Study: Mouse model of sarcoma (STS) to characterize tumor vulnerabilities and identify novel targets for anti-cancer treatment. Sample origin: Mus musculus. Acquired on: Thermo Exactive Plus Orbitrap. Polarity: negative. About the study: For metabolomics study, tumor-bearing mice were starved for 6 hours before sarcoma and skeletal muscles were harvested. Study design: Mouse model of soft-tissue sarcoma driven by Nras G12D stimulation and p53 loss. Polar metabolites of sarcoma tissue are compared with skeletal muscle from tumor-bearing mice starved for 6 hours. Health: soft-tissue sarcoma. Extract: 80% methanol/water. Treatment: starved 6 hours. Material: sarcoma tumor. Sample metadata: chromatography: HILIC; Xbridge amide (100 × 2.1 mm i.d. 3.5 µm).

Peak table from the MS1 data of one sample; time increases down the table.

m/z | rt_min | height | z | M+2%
258.171 | 6.80 | 3.0e4 | - | -
188.046 | 6.80 | 2.8e4 | - | -
226.075 | 6.80 | 2.4e4 | - | -
199.022 | 6.80 | 2.4e4 | - | -
270.083 | 6.80 | 2.2e4 | - | -
187.038 | 6.80 | 2.2e4 | - | -
343.173 | 6.80 | 1.6e4 | - | -
187.061 | 6.80 | 1.1e4 | - | -
134.865 | 6.80 | 1.1e4 | - | -
720.900 | 6.82 | 4.6e4 | - | -
185.112 | 6.82 | 4.5e4 | - | -
199.010 | 6.82 | 3.1e4 | - | -
158.127 | 6.82 | 2.2e4 | - | -
315.033 | 6.82 | 2.1e4 | - | -
282.156 | 6.82 | 2.0e4 | - | -
289.080 | 6.82 | 1.7e4 | - | -
234.158 | 6.82 | 1.7e4 | - | -
224.068 | 6.82 | 1.5e4 | - | -
125.900 | 6.82 | 1.5e4 | - | -
335.080 | 6.82 | 1.4e4 | - | -
295.085 | 6.82 | 1.3e4 | - | -
171.020 | 6.82 | 1.1e4 | - | -
304.068 | 6.82 | 1.0e4 | - | -
174.017 | 6.84 | 2.1e5 | - | -
256.236 | 6.84 | 4.8e4 | - | -
211.082 | 6.84 | 1.9e4 | - | -
728.897 | 6.84 | 1.7e4 | 2 | -
127.004 | 6.84 | 1.2e4 | - | -
124.988 | 6.84 | 1.1e4 | - | -
164.058 | 6.86 | 2.8e4 | - | -
133.050 | 6.86 | 1.5e4 | - | -
364.088 | 6.86 | 1.1e4 | - | -
604.495 | 6.86 | 1.1e4 | - | -
238.050 | 6.86 | 1.1e4 | - | -
123.020 | 6.86 | 1.0e4 | - | -
115.004 | 6.89 | 3.8e5 | 1 | -
142.999 | 6.89 | 2.2e5 | 1 | -
161.046 | 6.89 | 1.3e5 | 1 | -
173.009 | 6.89 | 8.8e4 | - | -
208.986 | 6.89 | 5.7e4 | - | -
200.104 | 6.89 | 2.3e4 | - | -
190.036 | 6.89 | 2.1e4 | - | -
203.067 | 6.89 | 1.6e4 | - | -
257.015 | 6.89 | 1.6e4 | - | -
373.039 | 6.89 | 1.5e4 | - | -
328.102 | 6.89 | 1.5e4 | - | -
236.005 | 6.89 | 1.3e4 | - | -
221.067 | 6.89 | 9.4e3 | - | -
226.012 | 6.91 | 5.0e4 | - | -
642.381 | 6.91 | 3.4e4 | - | -
351.057 | 6.91 | 2.1e4 | - | -
210.983 | 6.91 | 2.1e4 | - | -
514.673 | 6.91 | 1.6e4 | - | -
145.014 | 6.91 | 1.5e4 | - | -
228.009 | 6.91 | 1.4e4 | - | -
201.015 | 6.91 | 1.4e4 | - | -
432.182 | 6.91 | 1.1e4 | - | -
192.103 | 6.91 | 1.0e4 | - | -
226.996 | 6.93 | 3.1e5 | 1 | 36
171.139 | 6.93 | 2.7e5 | - | -
128.072 | 6.93 | 1.3e5 | - | -
187.072 | 6.93 | 8.4e4 | - | -
254.015 | 6.93 | 3.9e4 | - | -
244.130 | 6.93 | 2.1e4 | - | -
143.021 | 6.93 | 1.6e4 | - | -
147.947 | 6.93 | 1.2e4 | - | -
125.900 | 6.93 | 1.2e4 | - | -
154.947 | 6.93 | 1.1e4 | - | -
217.119 | 6.95 | 2.6e5 | - | -
119.017 | 6.95 | 2.3e5 | - | -
147.066 | 6.95 | 6.1e4 | - | -
283.079 | 6.95 | 3.4e4 | - | -
347.040 | 6.95 | 2.5e4 | - | -
131.071 | 6.95 | 2.3e4 | - | -
230.115 | 6.95 | 1.4e4 | - | -
292.130 | 6.95 | 1.4e4 | - | -
350.110 | 6.95 | 1.2e4 | - | -
142.087 | 6.95 | 1.1e4 | - | -
225.098 | 6.95 | 1.0e4 | - | -
173.104 | 6.95 | 9.8e3 | - | -
134.047 | 6.97 | 3.9e5 | 1 | -
256.059 | 6.97 | 2.0e5 | 1 | 36
272.099 | 6.97 | 1.4e5 | 1 | 15
288.077 | 6.97 | 1.3e5 | - | -
142.020 | 6.97 | 6.8e4 | - | -
149.045 | 6.97 | 4.0e4 | - | -
117.056 | 6.97 | 3.8e4 | - | -
230.089 | 6.97 | 3.1e4 | - | -
130.137 | 6.97 | 2.6e4 | - | -
220.083 | 6.97 | 2.1e4 | - | -
296.172 | 6.97 | 1.8e4 | - | -
766.419 | 6.97 | 1.8e4 | - | -
150.056 | 6.97 | 1.4e4 | - | -
343.173 | 6.97 | 1.4e4 | - | -
203.051 | 6.97 | 1.4e4 | - | -
214.070 | 6.97 | 9.8e3 | - | -
274.061 | 6.97 | 9.5e3 | - | -
192.958 | 6.97 | 9.4e3 | - | -
225.055 | 7.00 | 4.0e4 | - | -
201.053 | 7.00 | 3.8e4 | - | -
